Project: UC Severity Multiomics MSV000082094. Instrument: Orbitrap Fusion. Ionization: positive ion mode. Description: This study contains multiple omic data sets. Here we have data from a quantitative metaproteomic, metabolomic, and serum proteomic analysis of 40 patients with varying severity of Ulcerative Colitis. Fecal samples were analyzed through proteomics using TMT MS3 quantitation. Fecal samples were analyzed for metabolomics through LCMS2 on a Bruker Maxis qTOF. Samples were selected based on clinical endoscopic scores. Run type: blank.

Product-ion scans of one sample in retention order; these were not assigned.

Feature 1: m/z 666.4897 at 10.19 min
MZ, Relative
308.145, 999
244.138, 323
262.140, 297
290.133, 284
251.088, 280
234.147, 264
216.136, 221
309.143, 215
137.060, 211
610.463, 203
288.119, 180
123.040, 152
272.119, 128
307.141, 122
249.111, 115
369.187, 113
150.092, 110
198.083, 110
260.124, 110
280.149, 102
151.036, 101
629.531, 99
235.150, 99
306.132, 98
326.162, 97
263.164, 96
411.190, 94
250.148, 93

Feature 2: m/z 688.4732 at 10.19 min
MZ, Relative
688.471, 999
628.451, 230
308.147, 173
251.090, 143
516.326, 105
686.455, 99
629.453, 87
576.349, 76
290.140, 50
262.144, 45
244.130, 43
280.154, 41
577.355, 36
234.152, 35
517.328, 34
309.147, 32
632.447, 27
630.456, 24
306.128, 20
310.152, 20
404.192, 19
627.436, 19
326.157, 19
269.101, 18
264.270, 18
252.093, 17
288.120, 16
137.059, 14

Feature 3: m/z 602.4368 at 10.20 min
MZ, Relative
602.441, 999
600.426, 504
490.315, 411
123.042, 150
488.297, 126
491.328, 103
176.002, 89
207.063, 85
376.170, 84
277.175, 83
545.384, 76
225.078, 76
299.095, 76
341.157, 75
209.075, 74
363.132, 72
254.138, 69
279.157, 69
198.085, 68
179.072, 67
584.481, 67
543.462, 64
491.298, 64
489.338, 62
279.123, 60
255.108, 59
280.117, 58
288.122, 58

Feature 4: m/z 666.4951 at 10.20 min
MZ, Relative
308.147, 999
309.152, 331
251.091, 260
280.154, 236
234.148, 211
244.139, 188
216.137, 178
290.132, 178
262.143, 169
181.084, 163
183.059, 119
123.041, 116
326.158, 106
179.063, 102
137.057, 99
237.100, 99
251.151, 96
272.128, 92
205.081, 86
253.113, 85
281.157, 84
297.155, 82
260.123, 82
355.216, 80
218.145, 79
291.148, 79
365.188, 77
382.221, 74

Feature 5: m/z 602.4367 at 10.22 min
MZ, Relative
602.436, 999
490.309, 341
600.419, 282
488.296, 132
376.172, 108
225.079, 75
491.312, 72
378.195, 63
207.064, 61
227.086, 57
492.317, 44
123.043, 41
109.095, 35
165.062, 32
314.169, 32
195.096, 31
489.311, 31
99.044, 28
281.132, 27
124.093, 26
179.070, 26
243.076, 25
235.130, 25
341.163, 24
253.147, 23
416.227, 23
493.264, 23
347.272, 22

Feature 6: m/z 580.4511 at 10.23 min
MZ, Relative
264.121, 999
190.122, 569
192.136, 540
163.113, 388
236.124, 363
216.100, 336
220.098, 299
262.102, 270
265.121, 223
282.130, 171
168.099, 163
218.112, 136
279.161, 118
175.075, 111
238.116, 104
217.107, 96
223.092, 95
123.044, 93
249.073, 93
225.108, 91
107.049, 90
221.102, 87
339.184, 87
193.141, 87
179.072, 84
139.078, 83
337.208, 82
137.057, 81

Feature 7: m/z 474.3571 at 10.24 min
MZ, Relative
288.234, 999
160.112, 978
362.234, 832
250.112, 506
206.115, 300
363.246, 259
316.233, 202
251.115, 200
181.083, 187
289.232, 178
193.095, 137
344.220, 127
222.117, 111
188.106, 96
161.118, 90
218.113, 88
123.086, 87
158.098, 85
233.114, 82
172.082, 80
284.276, 75
149.063, 73
418.259, 72
223.095, 71
153.088, 70
165.018, 70
207.128, 70
189.113, 69

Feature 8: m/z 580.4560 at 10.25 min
MZ, Relative
264.122, 999
192.137, 461
262.105, 435
190.119, 408
236.124, 309
220.091, 183
282.132, 168
163.110, 160
265.119, 126
168.101, 116
323.145, 102
165.132, 95
216.102, 86
209.074, 81
283.134, 80
218.115, 79
95.086, 74
263.102, 74
137.057, 68
191.101, 68
107.049, 67
193.136, 65
109.062, 64
237.117, 62
293.124, 60
193.085, 59
223.088, 57
337.124, 56

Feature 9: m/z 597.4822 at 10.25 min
MZ, Relative
264.121, 999
265.126, 235
190.122, 224
488.303, 211
236.132, 206
262.103, 199
282.132, 191
123.043, 188
193.140, 174
220.094, 149
376.175, 143
225.075, 121
280.118, 118
137.062, 106
191.125, 105
192.140, 98
163.110, 96
156.062, 83
263.113, 76
309.171, 71
297.161, 69
179.107, 68
207.104, 64
138.066, 63
195.103, 63
295.161, 63
489.297, 59
252.119, 57

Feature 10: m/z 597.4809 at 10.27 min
MZ, Relative
264.120, 999
236.128, 329
262.106, 285
192.137, 187
488.296, 172
137.055, 169
282.130, 165
265.121, 151
218.116, 137
190.121, 112
339.195, 94
220.104, 82
181.083, 74
209.076, 74
341.160, 71
295.122, 70
184.055, 70
123.039, 67
166.126, 64
295.154, 63
151.078, 60
357.208, 59
338.195, 59
253.107, 58
189.090, 57
237.135, 56
281.124, 56
263.112, 55

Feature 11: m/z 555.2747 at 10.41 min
MZ, Relative
166.050, 999
181.087, 276
137.058, 266
167.047, 257
148.035, 162
223.092, 162
309.162, 149
207.100, 132
177.088, 131
221.120, 119
237.111, 115
251.121, 97
295.169, 95
179.068, 95
197.078, 93
291.118, 87
553.335, 83
153.054, 81
340.111, 73
151.074, 72
207.060, 72
299.056, 71
100.090, 70
279.119, 70
193.080, 69
252.129, 68
253.144, 67
297.136, 67

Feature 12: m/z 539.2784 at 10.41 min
MZ, Relative
282.279, 999
283.280, 342
123.044, 170
221.116, 154
235.127, 154
267.084, 152
299.304, 140
279.193, 138
323.147, 126
281.287, 121
253.136, 108
147.115, 105
179.101, 105
133.102, 93
237.099, 89
235.094, 85
295.148, 84
193.192, 82
162.099, 76
189.157, 76
282.129, 74
164.111, 72
195.103, 72
251.118, 72
308.136, 71
349.191, 71
203.103, 69
266.992, 69

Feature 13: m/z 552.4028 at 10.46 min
MZ, Relative
166.049, 999
148.038, 319
550.629, 227
209.076, 149
193.080, 133
179.097, 107
121.060, 95
123.118, 95
181.081, 88
167.049, 87
152.076, 86
121.096, 78
191.066, 78
195.098, 74
298.343, 70
124.043, 67
275.100, 62
199.089, 59
333.193, 59
347.079, 59
235.164, 59
310.126, 59
288.205, 57
321.162, 57
352.274, 57
180.042, 56
260.090, 56
265.145, 55

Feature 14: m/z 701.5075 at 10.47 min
MZ, Relative
701.504, 999
184.071, 356
123.046, 177
255.114, 108
589.371, 91
590.388, 91
488.278, 89
385.182, 84
341.157, 72
207.093, 70
295.114, 69
459.315, 69
570.309, 67
237.107, 67
267.117, 66
393.226, 66
395.205, 63
181.077, 61
265.133, 61
187.069, 58
327.189, 58
165.053, 56
329.152, 56
337.203, 56
699.484, 56
199.093, 54
379.178, 54
403.253, 53

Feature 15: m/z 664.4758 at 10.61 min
MZ, Relative
664.473, 999
552.351, 295
278.141, 179
440.222, 162
137.058, 123
334.204, 115
260.134, 114
262.146, 104
324.153, 103
492.345, 99
380.213, 93
553.364, 92
396.234, 77
604.471, 74
216.137, 71
164.077, 69
607.380, 69
343.175, 66
419.267, 66
495.268, 64
285.120, 63
405.266, 61
439.184, 60
207.096, 56
242.113, 56
181.080, 55
209.078, 55
211.103, 55

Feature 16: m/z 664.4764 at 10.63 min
MZ, Relative
664.475, 999
552.347, 707
278.140, 194
440.220, 178
216.133, 153
553.361, 149
436.273, 117
262.148, 110
260.125, 101
306.134, 100
492.325, 97
307.134, 96
209.076, 89
380.203, 89
233.147, 80
234.147, 78
344.170, 76
335.260, 73
237.106, 72
662.526, 72
394.230, 71
554.358, 70
662.488, 70
508.373, 70
324.142, 68
396.230, 67
334.205, 63
232.124, 62

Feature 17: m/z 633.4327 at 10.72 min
MZ, Relative
633.430, 999
521.314, 386
123.042, 231
522.314, 208
183.064, 201
255.121, 187
409.180, 184
137.060, 137
191.071, 133
239.122, 119
181.085, 117
329.150, 117
631.395, 112
211.092, 107
523.319, 106
253.108, 105
207.097, 96
347.187, 96
127.037, 91
223.052, 84
109.078, 83
181.120, 83
279.124, 78
111.115, 76
195.101, 75
158.092, 73
164.080, 72
363.230, 72

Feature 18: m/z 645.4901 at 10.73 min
MZ, Relative
177.089, 999
193.121, 428
309.202, 261
337.236, 224
265.176, 208
178.087, 136
310.203, 104
264.265, 93
195.101, 80
153.091, 73
643.518, 73
469.351, 67
470.363, 61
397.295, 58
99.043, 56
338.231, 54
194.120, 52
183.059, 49
425.323, 44
341.152, 43

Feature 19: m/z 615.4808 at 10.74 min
MZ, Relative
177.087, 999
193.117, 349
309.200, 139
178.090, 134
337.229, 132
255.115, 65
469.351, 56
194.126, 43
497.378, 43
310.209, 43
221.118, 42

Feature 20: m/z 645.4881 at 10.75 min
MZ, Relative
177.087, 999
193.118, 276
337.230, 242
309.200, 236
265.173, 132
469.348, 72
178.089, 62
643.517, 42

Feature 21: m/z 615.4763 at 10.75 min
MZ, Relative
177.087, 999
193.120, 284
337.236, 156
309.201, 109
469.344, 95
178.088, 56
497.389, 49
338.239, 41

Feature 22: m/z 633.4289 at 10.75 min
MZ, Relative
633.425, 999
521.307, 329
523.326, 319
197.078, 280
241.068, 267
329.156, 235
123.080, 200
631.442, 145
209.069, 128
141.061, 126
323.144, 111
223.058, 110
367.161, 108
269.137, 105
522.297, 104
195.097, 102
213.114, 99
151.077, 96
330.170, 96
149.055, 94
421.289, 94
221.051, 93
249.146, 93
181.083, 92
407.267, 87
179.065, 83
339.147, 83
242.061, 82

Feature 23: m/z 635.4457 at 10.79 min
MZ, Relative
635.446, 999
633.426, 342
523.335, 146
523.309, 101
521.310, 89
237.107, 63
123.042, 62
197.075, 52
181.080, 47
195.100, 42
522.302, 41
524.331, 40
179.067, 39
351.169, 39
313.158, 38
253.110, 37
124.087, 36
323.145, 36
391.283, 34
197.102, 33
321.125, 33
580.376, 32
95.052, 32
255.123, 32
97.066, 31
335.177, 31
409.183, 31
449.243, 30

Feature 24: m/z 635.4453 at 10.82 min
MZ, Relative
635.446, 999
633.429, 613
523.319, 230
521.308, 91
522.304, 71
409.178, 69
524.321, 61
525.322, 55
335.203, 47
329.156, 44
155.110, 41
313.156, 41
235.161, 41
282.212, 40
391.280, 35
191.076, 34
267.113, 34
305.127, 34
223.096, 34
137.132, 33
233.147, 33
365.276, 33
437.255, 32
633.510, 32
141.061, 31
235.113, 31
332.221, 31
457.406, 31

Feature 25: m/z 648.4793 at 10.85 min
MZ, Relative
286.141, 999
378.227, 652
190.118, 587
304.152, 447
648.477, 348
406.213, 329
287.145, 298
276.157, 239
322.158, 214
332.150, 204
137.055, 190
360.212, 180
217.113, 162
177.083, 157
379.220, 150
245.114, 149
350.155, 135
342.206, 124
221.112, 115
265.135, 111
123.039, 109
246.119, 109
226.120, 106
536.370, 106
195.094, 102
239.088, 89
347.221, 87
282.273, 86

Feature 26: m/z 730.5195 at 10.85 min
MZ, Relative
730.516, 999
209.076, 256
237.070, 152
223.092, 148
237.109, 129
239.091, 124
295.110, 117
197.075, 110
618.373, 108
728.504, 107
121.060, 101
403.177, 101
385.169, 94
618.403, 94
279.155, 90
397.162, 87
211.059, 80
330.159, 80
283.112, 77
367.183, 72
313.155, 70
233.174, 68
185.123, 67
170.056, 66
296.141, 66
194.093, 63
293.132, 63
132.105, 63

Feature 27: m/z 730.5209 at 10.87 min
MZ, Relative
730.525, 999
728.505, 216
239.089, 198
253.101, 154
283.116, 122
257.103, 120
383.171, 119
193.079, 106
339.133, 102
237.104, 100
195.102, 94
618.419, 88
221.112, 82
181.082, 81
137.058, 80
123.044, 75
365.195, 74
443.286, 74
356.189, 65
151.068, 65
235.164, 64
366.188, 62
673.469, 59
353.125, 55
373.216, 55
261.115, 53
434.289, 53
587.488, 53

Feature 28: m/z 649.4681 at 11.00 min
MZ, Relative
649.465, 999
647.454, 601
286.141, 463
322.163, 437
213.075, 320
190.124, 254
304.154, 198
245.113, 171
537.336, 162
263.130, 155
193.046, 137
211.055, 135
535.330, 132
264.269, 125
287.149, 125
406.222, 116
378.224, 107
188.109, 96
305.154, 90
323.173, 85
329.162, 84
139.075, 83
227.110, 83
181.084, 82
589.445, 81
434.290, 81
350.165, 78
423.207, 76

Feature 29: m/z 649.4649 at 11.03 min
MZ, Relative
649.461, 999
213.075, 355
647.449, 302
286.144, 229
537.340, 203
245.115, 116
190.123, 116
304.153, 112
276.159, 87
535.326, 87
490.355, 85
322.161, 79
365.192, 75
264.271, 62
305.154, 62
536.366, 57
139.075, 54
538.350, 53
214.080, 50
226.120, 50
407.224, 49
195.065, 47
258.144, 46
217.120, 45
287.145, 44
335.212, 42
193.050, 42
423.202, 42

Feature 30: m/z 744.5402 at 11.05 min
MZ, Relative
744.543, 999
742.515, 241
308.141, 135
251.127, 131
213.070, 128
323.144, 110
365.192, 105
385.187, 100
123.042, 99
223.093, 97
413.178, 93
209.079, 73
225.067, 73
329.142, 73
247.137, 69
233.076, 67
150.070, 66
383.174, 65
136.043, 62
211.098, 62
369.157, 62
457.201, 62
632.413, 62
219.131, 62
377.352, 62
630.410, 59
255.115, 57
701.411, 57

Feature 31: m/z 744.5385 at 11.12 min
MZ, Relative
744.534, 999
742.521, 140
308.139, 122
684.514, 105
632.420, 81
269.103, 70
309.153, 59
685.518, 49
306.133, 35
385.184, 34
195.105, 34
210.077, 33
572.393, 32
633.428, 31
251.086, 28
311.185, 27
193.082, 26
262.144, 25
207.103, 25
688.520, 24
197.078, 24
307.116, 24
183.066, 24
406.333, 24
283.106, 23
571.395, 23
419.306, 23
630.382, 22

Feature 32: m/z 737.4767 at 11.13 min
MZ, Relative
737.472, 999
308.151, 147
197.079, 78
306.129, 51
137.057, 48
283.113, 48
239.089, 47
291.143, 43
290.143, 42
123.040, 40
161.125, 37
735.482, 36
295.145, 32
425.179, 32
409.200, 31
196.072, 30
138.061, 30
262.148, 30
438.271, 30
307.129, 29
237.109, 28
381.156, 28
735.312, 28
199.127, 27
277.141, 27
449.252, 27
99.046, 26
522.382, 26

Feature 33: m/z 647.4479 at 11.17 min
MZ, Relative
647.446, 999
211.060, 482
213.072, 229
535.317, 204
587.426, 190
475.297, 184
474.291, 131
589.443, 111
588.419, 102
363.176, 100
137.057, 93
193.051, 93
181.083, 90
264.271, 84
423.190, 83
477.337, 83
149.058, 81
365.181, 73
391.283, 73
536.327, 72
313.155, 70
329.158, 64
537.331, 63
590.436, 63
353.167, 61
165.084, 61
123.043, 60
195.066, 57

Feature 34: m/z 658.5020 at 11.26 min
MZ, Relative
658.504, 999
656.484, 608
544.364, 244
546.389, 223
545.368, 121
432.232, 118
209.080, 115
193.085, 113
434.248, 88
329.155, 79
277.143, 72
293.142, 70
351.175, 68
295.154, 65
225.078, 61
339.141, 59
371.200, 57
547.380, 55
255.117, 54
179.069, 51
321.176, 51
361.187, 49
252.132, 46
483.287, 42
165.091, 41
139.075, 41
100.083, 40
299.111, 40

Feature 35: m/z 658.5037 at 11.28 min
MZ, Relative
658.505, 999
656.487, 559
544.364, 224
546.373, 197
434.249, 82
195.097, 66
547.389, 64
432.234, 61
255.116, 51
181.085, 49
545.363, 47
137.054, 47
193.088, 41
281.270, 39
433.248, 36
389.255, 30
124.054, 29
225.075, 28
271.115, 28
309.169, 28
231.062, 26
656.581, 26
146.104, 26
416.255, 25
279.208, 25
341.188, 24
548.385, 24
197.080, 23

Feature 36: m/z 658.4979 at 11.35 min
MZ, Relative
658.498, 999
546.372, 286
434.247, 92
656.487, 88
547.375, 86
544.358, 66
416.234, 24
123.041, 22
435.245, 22
137.057, 21
432.227, 18
545.363, 18
280.259, 18
227.091, 17
433.233, 16
304.114, 16
548.375, 15
265.126, 15
209.076, 14
255.119, 13
163.071, 13
370.237, 12
549.335, 11

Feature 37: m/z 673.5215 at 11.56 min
MZ, Relative
177.087, 999
337.231, 323
193.120, 219
265.177, 181
497.376, 148
338.236, 96
194.124, 82
266.176, 77
178.093, 64
237.116, 49
164.078, 46
153.047, 45
144.109, 42
209.076, 41
356.202, 41

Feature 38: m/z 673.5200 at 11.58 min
MZ, Relative
177.087, 999
337.229, 227
193.118, 163
265.170, 146
178.089, 93
425.320, 68
497.382, 66
338.232, 60
135.120, 52
194.112, 50
498.376, 45
197.080, 44

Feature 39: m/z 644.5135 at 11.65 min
MZ, Relative
177.089, 999
193.120, 361
337.238, 272
178.094, 158
497.384, 155
338.233, 97
353.261, 42

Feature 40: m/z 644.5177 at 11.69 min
MZ, Relative
177.088, 999
337.235, 297
193.118, 238
497.378, 205
338.237, 67
178.091, 57
211.094, 52
409.298, 51
393.195, 40

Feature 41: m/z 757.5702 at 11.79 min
MZ, Relative
757.573, 999
381.182, 159
137.057, 154
183.061, 135
239.088, 132
123.046, 123
253.102, 120
238.120, 117
163.078, 101
646.466, 96
417.875, 80
379.175, 79
179.068, 77
645.451, 72
209.088, 70
237.073, 70
283.109, 68
101.061, 66
120.059, 65
265.103, 64
251.102, 62
355.086, 60
211.102, 60
355.203, 60
405.234, 58
209.127, 57
177.088, 56
271.124, 55

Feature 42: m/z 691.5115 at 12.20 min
MZ, Relative
691.515, 999
689.496, 420
579.384, 180
137.061, 129
577.374, 123
132.990, 105
211.098, 89
369.177, 80
175.033, 70
195.100, 69
580.386, 66
164.079, 62
385.188, 61
210.082, 61
335.212, 61
291.200, 55
313.164, 55
329.148, 55
216.966, 54
377.244, 54
243.156, 53
283.109, 52
396.188, 51
211.134, 50
255.120, 50
197.080, 50
183.064, 49
401.231, 47

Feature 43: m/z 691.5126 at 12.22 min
MZ, Relative
691.513, 999
689.499, 391
579.386, 134
329.159, 109
577.384, 69
580.387, 64
197.078, 55
277.138, 50
247.093, 48
255.118, 46
467.263, 43
267.126, 41
295.112, 39
269.136, 38
123.041, 36
353.155, 35
195.096, 32
136.051, 32
229.040, 30
355.140, 30
277.179, 29
211.092, 28
237.115, 28
265.116, 28
351.155, 28
689.868, 28
310.164, 27
558.453, 27

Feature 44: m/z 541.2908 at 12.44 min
MZ, Relative
264.270, 999
265.274, 276
123.040, 268
197.076, 157
282.275, 140
251.121, 127
252.273, 108
137.058, 104
195.099, 96
295.149, 84
209.075, 79
279.126, 74
236.241, 64
203.031, 63
263.123, 58
309.135, 54
163.108, 52
253.114, 52
208.109, 51
325.164, 51
293.181, 50
164.077, 48
469.215, 47
279.153, 45
296.150, 45
265.144, 45
521.528, 44
177.104, 43

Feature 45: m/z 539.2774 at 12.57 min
MZ, Relative
264.267, 999
235.128, 143
265.271, 139
181.083, 117
123.042, 116
520.505, 101
293.135, 95
282.276, 92
223.097, 83
251.124, 78
164.082, 75
539.270, 69
309.136, 68
179.071, 67
237.114, 64
307.153, 61
295.111, 60
265.098, 60
295.145, 60
325.159, 59
253.101, 58
347.189, 54
195.098, 53
349.116, 52
183.056, 52
409.155, 51
465.232, 51
347.216, 50

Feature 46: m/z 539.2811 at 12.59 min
MZ, Relative
264.265, 999
237.109, 311
209.075, 256
265.271, 248
197.080, 188
282.274, 151
221.108, 147
539.273, 144
181.084, 138
195.097, 132
279.119, 129
223.093, 127
537.340, 124
136.046, 113
193.086, 104
349.163, 103
252.265, 98
137.054, 97
537.259, 94
135.079, 89
305.166, 89
283.279, 84
250.111, 80
520.494, 74
271.154, 73
279.158, 72
186.076, 71
249.157, 70

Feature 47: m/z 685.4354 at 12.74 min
MZ, Relative
685.432, 999
195.097, 118
209.072, 100
197.077, 94
255.119, 94
123.042, 90
329.158, 88
367.177, 86
205.087, 83
367.213, 83
235.129, 76
137.054, 72
295.129, 68
411.230, 68
121.065, 66
251.089, 64
353.191, 61
323.147, 60
341.159, 60
177.092, 59
291.161, 58
365.186, 58
193.084, 56
183.058, 55
228.004, 55
164.072, 54
297.148, 52
351.189, 51

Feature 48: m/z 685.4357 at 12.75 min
MZ, Relative
685.437, 999
253.105, 60
181.088, 55
195.098, 45
123.043, 38
309.171, 38
341.156, 35
167.033, 35
239.097, 30
279.121, 30
193.083, 28
163.070, 27
293.140, 26
255.120, 26
367.168, 26
367.224, 26
179.103, 24
381.193, 24
329.153, 22
216.115, 21
311.145, 21
495.252, 21
277.077, 21
137.058, 20
109.026, 19
279.152, 19
251.123, 19
253.143, 19

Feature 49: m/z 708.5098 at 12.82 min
MZ, Relative
551.329, 999
607.387, 695
663.454, 467
495.261, 404
552.328, 372
608.389, 345
496.261, 192
664.434, 156
439.198, 141
137.062, 123
323.176, 110
609.388, 110
393.159, 103
261.151, 101
351.164, 95
423.222, 94
323.145, 90
282.143, 86
195.095, 83
706.541, 77
367.163, 73
309.135, 71
313.156, 71
123.039, 69
506.899, 68
184.887, 67
167.110, 66
177.048, 65

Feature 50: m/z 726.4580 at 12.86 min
MZ, Relative
685.433, 999
686.435, 432
687.444, 111
